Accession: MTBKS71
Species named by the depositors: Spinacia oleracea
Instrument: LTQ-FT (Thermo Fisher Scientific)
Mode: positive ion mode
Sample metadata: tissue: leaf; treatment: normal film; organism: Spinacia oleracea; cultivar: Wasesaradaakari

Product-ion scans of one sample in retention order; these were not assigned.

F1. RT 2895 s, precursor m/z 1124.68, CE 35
BEGIN PEAKS
1066.55=999
1106.62=273
1065.63=231
1067.55=93
995.57=75
1038.64=58
1096.51=45
1105.64=38
864.46=29
949.64=25
994.71=25
1062.71=21
END PEAKS

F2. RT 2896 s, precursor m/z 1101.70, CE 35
BEGIN PEAKS
665.31=999
647.27=300
1083.59=256
1043.39=196
485.29=190
607.34=90
891.49=89
486.27=80
504.13=63
339.24=62
892.33=59
970.38=44
372.25=40
637.25=39
988.32=33
859.40=32
632.36=31
745.14=29
1073.51=27
391.16=25
514.25=23
619.37=23
END PEAKS

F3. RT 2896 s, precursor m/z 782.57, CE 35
BEGIN PEAKS
641.42=999
502.48=370
520.13=231
723.16=192
598.71=178
707.86=174
504.24=168
500.13=145
615.47=117
722.29=102
599.53=86
269.34=77
343.37=72
355.39=69
275.22=67
243.98=54
642.31=48
384.96=47
237.33=43
495.65=39
341.50=39
652.07=36
END PEAKS

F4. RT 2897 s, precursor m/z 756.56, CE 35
BEGIN PEAKS
500.32=999
478.54=565
496.37=423
441.68=408
615.41=377
614.59=318
313.53=297
713.43=291
573.56=271
697.48=97
653.76=47
640.60=42
END PEAKS

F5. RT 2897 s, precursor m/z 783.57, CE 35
BEGIN PEAKS
502.37=999
520.36=428
723.32=375
522.20=277
641.40=261
724.33=187
503.38=163
362.43=153
504.47=120
599.51=111
533.33=108
359.05=104
443.27=86
759.59=83
446.06=81
356.26=78
341.27=67
642.45=66
755.19=46
447.55=44
355.54=42
697.19=40
END PEAKS

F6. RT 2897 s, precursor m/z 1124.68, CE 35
BEGIN PEAKS
1066.57=999
1106.62=270
1065.66=206
1067.61=75
995.57=73
1038.68=64
1105.94=53
864.50=34
1096.54=32
994.73=28
1107.66=24
949.50=21
1037.72=20
END PEAKS

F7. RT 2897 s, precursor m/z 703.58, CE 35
BEGIN PEAKS
685.42=999
578.53=301
564.30=60
309.12=55
626.66=54
253.20=52
642.00=42
527.26=40
671.40=38
365.42=38
419.46=35
560.72=35
503.59=32
280.18=30
391.09=29
520.63=27
688.30=27
425.38=22
END PEAKS

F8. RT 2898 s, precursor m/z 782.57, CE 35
BEGIN PEAKS
502.26=999
520.39=639
641.33=536
598.46=249
500.29=241
355.42=193
722.27=152
262.15=144
359.20=140
739.02=130
544.52=109
317.29=101
723.52=80
522.33=78
301.35=66
486.62=55
504.30=40
641.95=34
END PEAKS

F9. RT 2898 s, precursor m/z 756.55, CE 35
BEGIN PEAKS
500.34=999
496.29=928
478.54=457
717.93=120
419.38=113
551.47=101
383.48=95
222.95=80
313.43=80
456.44=73
359.48=69
615.19=63
487.23=62
441.14=50
738.45=47
573.75=44
520.28=44
613.62=37
END PEAKS

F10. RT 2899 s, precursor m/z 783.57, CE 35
BEGIN PEAKS
642.48=999
501.91=510
502.81=502
641.47=417
504.69=360
520.22=326
503.62=322
723.66=251
628.73=219
638.30=208
425.47=195
765.58=153
709.23=144
467.36=137
574.54=136
724.56=127
526.48=107
668.37=106
529.71=102
685.26=94
652.11=93
355.65=86
END PEAKS

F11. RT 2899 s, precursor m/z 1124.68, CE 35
BEGIN PEAKS
1066.58=999
1065.65=369
1106.60=284
995.63=82
1105.69=71
1038.59=65
1067.67=59
864.54=38
994.70=37
1096.62=28
863.46=27
1037.70=24
949.56=21
END PEAKS

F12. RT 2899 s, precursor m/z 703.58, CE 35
BEGIN PEAKS
685.30=999
578.50=333
364.15=72
564.49=51
599.33=39
656.64=34
502.74=31
339.23=31
208.45=29
588.77=27
519.39=25
658.14=25
641.22=23
576.70=20
END PEAKS

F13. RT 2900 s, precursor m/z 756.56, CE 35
BEGIN PEAKS
500.31=999
496.39=672
478.29=321
672.59=285
518.34=259
486.37=195
573.50=171
579.46=113
740.71=94
615.26=74
359.42=52
737.45=52
500.94=31
END PEAKS

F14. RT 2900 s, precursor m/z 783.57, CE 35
BEGIN PEAKS
502.35=999
520.30=628
641.26=356
723.48=288
504.28=247
442.76=217
501.36=213
527.60=165
522.22=151
503.29=118
518.38=100
642.81=97
359.34=97
521.31=94
414.92=88
600.28=84
500.13=74
464.26=71
342.43=68
652.78=62
694.82=56
495.24=55
END PEAKS

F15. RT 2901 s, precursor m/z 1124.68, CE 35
BEGIN PEAKS
1066.55=999
1065.52=634
1106.54=248
1105.53=159
995.58=93
1038.56=66
1067.62=66
994.58=64
864.39=38
1037.56=35
1096.61=32
863.40=28
949.66=27
1095.56=21
END PEAKS

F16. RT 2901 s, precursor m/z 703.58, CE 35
BEGIN PEAKS
685.40=999
578.54=248
626.19=107
560.56=36
562.20=35
660.59=33
519.28=25
631.44=24
END PEAKS

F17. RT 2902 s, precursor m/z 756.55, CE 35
BEGIN PEAKS
500.35=999
478.27=625
615.39=523
496.27=331
320.44=280
573.43=222
419.38=216
317.38=162
583.38=129
331.82=117
600.49=89
END PEAKS

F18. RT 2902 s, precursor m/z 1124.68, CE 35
BEGIN PEAKS
1066.56=999
1065.57=534
1106.58=265
1105.56=125
995.59=88
1067.55=72
1038.60=63
994.57=54
1096.61=44
1037.61=44
864.55=37
863.46=36
949.58=23
END PEAKS

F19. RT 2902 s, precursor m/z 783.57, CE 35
BEGIN PEAKS
520.33=999
502.33=774
641.40=739
503.48=665
708.45=383
599.56=380
521.32=276
722.53=250
737.68=202
547.38=189
500.21=185
504.29=179
511.45=178
269.62=166
556.37=138
264.30=127
652.72=127
518.33=108
671.24=108
600.42=88
509.24=88
642.58=88
END PEAKS

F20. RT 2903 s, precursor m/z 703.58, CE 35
BEGIN PEAKS
685.41=999
578.38=361
519.23=159
684.80=151
592.93=124
406.51=107
626.44=101
584.79=91
291.12=89
441.19=75
408.46=73
425.16=67
293.17=62
520.48=58
391.39=46
488.19=45
330.25=43
317.34=41
208.21=40
491.26=29
263.88=29
686.08=28
END PEAKS

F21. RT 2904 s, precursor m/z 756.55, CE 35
BEGIN PEAKS
500.46=999
478.46=984
496.37=748
518.04=474
615.58=471
738.67=168
331.07=164
302.45=157
697.90=141
443.92=125
502.46=112
473.37=90
420.59=59
359.29=42
737.88=39
704.29=29
573.37=29
END PEAKS

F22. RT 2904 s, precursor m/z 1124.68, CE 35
BEGIN PEAKS
1066.56=999
1065.56=612
1106.62=265
1105.62=145
995.55=79
1067.64=66
994.55=63
1038.52=57
1037.56=40
864.55=36
1096.62=36
863.49=33
949.63=27
1062.70=20
END PEAKS

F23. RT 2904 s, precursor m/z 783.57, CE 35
BEGIN PEAKS
502.46=999
520.22=545
641.53=521
503.39=285
504.53=231
521.09=203
501.79=176
600.16=173
670.21=150
723.89=131
355.12=129
725.07=122
642.23=103
533.48=95
523.68=90
342.59=89
522.57=77
458.52=70
360.53=69
432.67=63
499.93=60
754.26=60
END PEAKS

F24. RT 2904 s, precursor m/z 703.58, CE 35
BEGIN PEAKS
685.44=999
578.56=305
560.70=154
671.28=106
520.46=90
519.30=88
626.39=81
406.79=67
431.38=44
415.30=43
459.34=39
531.47=33
612.54=31
327.21=27
545.40=25
644.37=24
467.19=22
END PEAKS

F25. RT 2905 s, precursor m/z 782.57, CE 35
BEGIN PEAKS
641.53=999
502.35=721
738.53=195
708.01=182
520.24=178
708.92=148
395.38=135
319.34=115
763.91=112
522.29=110
723.75=103
765.26=102
672.48=98
577.41=96
355.62=83
341.27=81
664.86=68
269.23=62
640.82=56
722.63=55
494.48=53
721.86=49
END PEAKS

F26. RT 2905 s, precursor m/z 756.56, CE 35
BEGIN PEAKS
500.46=999
496.44=307
478.68=224
478.07=207
572.88=207
573.66=144
612.23=110
688.30=99
737.54=88
687.53=76
696.96=73
518.18=66
657.54=61
615.69=47
END PEAKS

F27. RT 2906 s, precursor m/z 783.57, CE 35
BEGIN PEAKS
502.40=999
503.47=488
641.48=475
520.25=452
521.48=307
642.37=249
519.26=134
504.56=131
422.02=120
725.44=102
611.37=100
765.82=96
501.80=92
671.08=90
264.28=90
635.41=72
599.63=69
494.37=69
653.31=66
355.46=51
723.59=49
356.67=41
END PEAKS

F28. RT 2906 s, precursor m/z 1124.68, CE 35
BEGIN PEAKS
1066.54=999
1065.51=659
1106.52=262
1105.52=154
995.54=81
1038.57=65
994.54=61
1067.64=53
1037.59=38
1096.55=38
864.45=31
863.49=29
1095.48=22
949.54=21
1107.48=21
898.50=20
899.51=20
END PEAKS

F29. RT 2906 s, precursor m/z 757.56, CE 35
BEGIN PEAKS
500.36=999
495.81=436
478.12=270
501.33=260
573.70=202
496.63=182
479.48=172
615.61=138
696.98=126
616.44=114
497.41=94
441.16=89
518.32=86
579.49=79
587.43=79
359.26=60
641.55=57
306.80=57
560.54=50
671.50=45
572.40=32
450.55=29
END PEAKS

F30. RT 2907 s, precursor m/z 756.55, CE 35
BEGIN PEAKS
500.31=999
496.36=505
615.68=156
573.67=115
478.48=100
494.44=86
536.52=77
221.29=67
399.26=61
258.23=59
359.26=58
333.98=50
518.26=43
570.09=34
751.13=31
643.84=28
697.57=25
END PEAKS

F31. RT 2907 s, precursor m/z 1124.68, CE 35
BEGIN PEAKS
1066.57=999
1065.58=849
1106.59=279
1105.59=204
995.52=89
994.56=79
1038.60=61
1067.52=59
1037.61=47
863.48=40
1096.67=35
864.49=30
1095.60=28
949.57=25
1107.69=21
1062.78=21
948.55=20
END PEAKS

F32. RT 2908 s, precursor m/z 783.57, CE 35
BEGIN PEAKS
642.26=999
502.47=923
503.36=787
520.12=621
765.37=592
521.55=490
610.74=440
723.35=426
641.42=338
504.68=335
760.49=312
500.16=292
555.33=236
604.41=234
724.50=220
391.27=197
628.24=192
355.31=151
501.46=148
643.28=142
673.72=136
422.07=116
END PEAKS

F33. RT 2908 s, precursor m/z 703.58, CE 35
BEGIN PEAKS
685.33=999
578.61=292
425.04=92
626.70=86
519.38=80
339.49=73
491.25=71
626.06=57
421.17=53
318.55=48
520.29=41
671.81=36
393.12=35
505.28=30
365.30=30
276.31=29
364.19=29
208.24=28
562.76=27
380.02=22
END PEAKS

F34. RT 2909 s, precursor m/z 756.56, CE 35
BEGIN PEAKS
500.21=999
496.26=930
478.50=385
615.33=264
317.22=92
479.50=90
211.12=89
468.11=74
329.14=74
573.70=45
402.11=45
315.22=41
573.05=27
END PEAKS

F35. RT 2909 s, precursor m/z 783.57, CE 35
BEGIN PEAKS
502.42=999
520.25=476
723.40=459
501.66=456
503.43=375
599.43=328
500.75=301
521.01=288
642.37=242
724.51=226
641.47=171
765.62=145
411.28=133
504.11=124
526.17=123
444.12=122
443.37=122
291.22=97
643.04=80
388.16=73
523.25=69
505.32=64
END PEAKS

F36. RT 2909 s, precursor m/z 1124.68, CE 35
BEGIN PEAKS
1066.57=999
1065.68=343
1106.60=267
995.56=88
1105.72=75
1038.59=72
1067.69=66
864.48=41
1096.54=34
994.48=24
1107.64=20
END PEAKS

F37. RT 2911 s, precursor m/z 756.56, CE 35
BEGIN PEAKS
496.25=999
500.36=985
478.31=810
615.64=448
573.44=321
441.17=232
481.41=189
501.38=143
738.83=137
614.19=98
371.36=74
518.37=63
359.38=58
END PEAKS

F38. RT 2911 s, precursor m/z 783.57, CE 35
BEGIN PEAKS
520.28=999
502.46=998
503.19=651
641.66=618
642.54=443
355.48=303
599.64=288
600.51=274
501.80=240
521.63=197
723.23=179
522.78=176
443.51=176
521.02=165
438.45=163
765.49=159
397.14=150
500.21=133
685.25=126
558.17=107
427.38=97
444.31=87
END PEAKS

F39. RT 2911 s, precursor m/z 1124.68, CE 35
BEGIN PEAKS
1066.51=999
1065.51=388
1106.54=267
995.52=90
1105.58=86
1067.55=80
1038.51=60
994.57=38
1096.53=35
864.46=31
899.58=23
1107.64=22
1037.52=21
863.38=20
END PEAKS

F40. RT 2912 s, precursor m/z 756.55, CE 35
BEGIN PEAKS
500.34=999
478.45=659
496.34=528
573.50=191
429.69=176
615.47=165
457.12=160
712.28=147
393.52=140
340.30=134
734.28=82
680.51=81
518.72=65
676.74=35
END PEAKS

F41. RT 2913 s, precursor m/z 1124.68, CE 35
BEGIN PEAKS
1066.62=999
1065.76=462
1106.63=255
995.58=89
1105.76=89
1067.60=76
1038.59=56
1096.62=43
864.57=40
994.47=35
1037.72=33
1107.71=31
899.62=25
1062.62=24
949.65=23
END PEAKS

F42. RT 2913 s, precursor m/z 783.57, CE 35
BEGIN PEAKS
520.20=999
502.28=929
641.63=845
521.69=434
723.37=381
355.40=280
599.48=277
518.19=218
503.22=218
504.27=198
558.45=167
500.47=147
609.47=133
764.39=109
522.58=99
671.27=97
583.22=92
739.35=78
462.04=68
603.57=53
269.49=52
765.28=51
END PEAKS

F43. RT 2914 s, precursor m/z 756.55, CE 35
BEGIN PEAKS
478.41=999
500.25=780
496.46=712
411.28=199
598.77=182
441.20=167
573.62=120
444.23=105
474.41=104
END PEAKS

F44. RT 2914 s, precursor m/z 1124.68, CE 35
BEGIN PEAKS
1066.59=999
1065.59=613
1106.58=260
1105.61=145
995.54=82
1038.58=57
1067.50=51
994.53=49
1037.60=38
1096.60=37
864.43=31
863.46=31
1062.65=26
949.59=22
898.58=21
END PEAKS

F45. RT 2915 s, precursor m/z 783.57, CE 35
BEGIN PEAKS
642.53=999
641.65=569
502.55=465
520.24=422
765.45=356
503.42=306
724.40=277
501.54=239
500.39=189
504.36=171
734.48=164
628.45=132
694.25=132
723.40=132
346.62=120
466.20=114
477.39=114
269.44=108
750.68=90
424.43=82
722.12=82
600.31=82
END PEAKS

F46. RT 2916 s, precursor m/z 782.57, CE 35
BEGIN PEAKS
641.45=999
502.37=803
722.55=352
355.48=263
599.61=128
443.26=125
500.43=120
275.09=101
520.33=97
534.20=91
517.73=86
522.15=59
634.61=58
755.64=43
504.41=43
269.53=36
598.41=27
END PEAKS

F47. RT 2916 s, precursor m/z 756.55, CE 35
BEGIN PEAKS
478.40=999
500.38=985
496.36=942
615.53=415
402.46=359
602.41=249
614.11=247
237.47=185
707.54=183
737.07=172
502.35=160
638.43=132
506.59=127
313.13=119
518.37=111
681.77=93
573.46=93
359.47=80
375.53=80
441.29=66
249.11=60
424.22=60
END PEAKS

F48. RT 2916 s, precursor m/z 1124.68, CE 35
BEGIN PEAKS
1066.55=999
1065.55=455
1106.55=258
1105.56=102
995.56=80
1067.62=70
1038.50=63
864.48=43
994.56=42
1096.57=36
1037.53=27
863.32=22
1062.62=21
899.57=20
END PEAKS

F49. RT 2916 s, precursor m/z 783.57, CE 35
BEGIN PEAKS
502.21=999
520.42=807
641.23=458
503.21=396
723.31=362
600.56=213
708.27=208
504.32=162
522.57=162
462.44=146
599.64=126
553.73=106
261.92=82
331.32=74
521.55=73
670.22=73
493.17=72
393.24=67
359.53=66
426.26=59
443.21=59
699.42=50
END PEAKS

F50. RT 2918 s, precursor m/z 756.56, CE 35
BEGIN PEAKS
500.31=999
496.31=571
478.30=480
615.28=435
739.32=175
454.31=107
573.22=101
367.22=82
606.60=73
738.51=39
541.39=37
697.14=36
258.19=34
471.39=32
671.64=25
END PEAKS

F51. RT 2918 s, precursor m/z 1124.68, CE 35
BEGIN PEAKS
1066.59=999
1106.61=245
1065.74=238
995.52=83
1067.60=76
1038.60=57
1105.89=41
864.44=39
1096.55=39
1107.65=31
1062.65=29
END PEAKS

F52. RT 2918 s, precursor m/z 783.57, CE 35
BEGIN PEAKS
642.36=999
502.43=831
600.35=464
723.31=374
503.50=313
671.21=300
641.67=285
519.08=223
531.37=220
501.20=219
559.25=218
355.50=159
666.75=151
520.20=150
445.76=147
505.20=133
652.38=118
262.11=118
651.52=110
359.51=101
341.26=92
327.09=87
END PEAKS

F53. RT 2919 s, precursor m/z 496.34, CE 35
BEGIN PEAKS
478.32=999
184.11=404
END PEAKS

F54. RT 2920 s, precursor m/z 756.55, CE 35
BEGIN PEAKS
500.32=999
496.43=448
478.26=257
469.02=209
518.46=192
615.94=181
738.47=180
737.27=136
697.71=127
573.52=117
642.31=73
664.52=67
678.35=55
633.44=47
443.52=41
713.39=27
END PEAKS

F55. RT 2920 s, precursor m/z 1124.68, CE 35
BEGIN PEAKS
1066.55=999
1065.68=415
1106.58=293
995.48=95
1067.54=81
1038.57=77
1105.60=69
994.51=44
1096.57=42
864.46=37
863.40=22
END PEAKS

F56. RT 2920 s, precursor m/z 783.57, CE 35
BEGIN PEAKS
502.15=999
520.36=487
642.40=402
504.46=272
557.82=226
559.14=222
503.26=206
355.52=174
723.59=151
641.46=146
652.22=126
523.32=119
522.53=99
521.35=96
604.24=96
500.16=79
599.40=69
290.65=66
496.56=63
407.20=60
556.12=60
443.45=51
END PEAKS

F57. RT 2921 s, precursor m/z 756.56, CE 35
BEGIN PEAKS
496.34=999
500.43=446
738.03=316
615.39=291
305.21=250
478.37=234
369.15=212
530.09=192
451.44=183
697.50=178
518.36=175
721.66=154
573.42=124
644.39=119
420.59=114
398.23=82
639.40=66
471.60=55
613.41=55
END PEAKS

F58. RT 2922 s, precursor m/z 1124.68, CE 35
BEGIN PEAKS
1066.61=999
1065.77=415
1106.58=303
1067.55=90
995.56=79
1105.57=64
1038.57=62
864.47=44
994.61=35
1096.58=32
1107.57=24
1062.72=24
949.45=24
899.55=20
END PEAKS

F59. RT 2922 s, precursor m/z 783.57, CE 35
BEGIN PEAKS
502.31=999
520.44=488
641.30=469
503.49=411
723.49=271
724.33=234
695.67=229
642.41=220
504.39=210
696.46=180
539.22=159
599.18=157
722.16=137
600.69=133
269.34=121
259.28=119
765.47=117
489.39=109
501.39=107
445.70=103
518.20=101
585.61=96
END PEAKS

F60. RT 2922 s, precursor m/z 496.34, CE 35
BEGIN PEAKS
478.32=999
184.11=413
END PEAKS

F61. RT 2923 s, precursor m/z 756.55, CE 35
BEGIN PEAKS
478.31=999
496.35=811
500.19=748
529.32=469
395.41=445
359.48=286
282.06=210
738.51=179
389.30=153
530.37=116
547.26=72
573.64=72
659.79=59
END PEAKS

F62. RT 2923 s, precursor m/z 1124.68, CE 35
BEGIN PEAKS
1066.54=999
1065.53=663
1106.55=277
1105.58=143
995.54=86
994.46=70
1038.54=68
1067.63=55
863.29=36
864.40=34
949.55=30
1096.61=28
1037.49=27
1095.86=27
1062.63=24
END PEAKS

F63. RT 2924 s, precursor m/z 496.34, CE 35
BEGIN PEAKS
478.36=999
184.15=411
END PEAKS
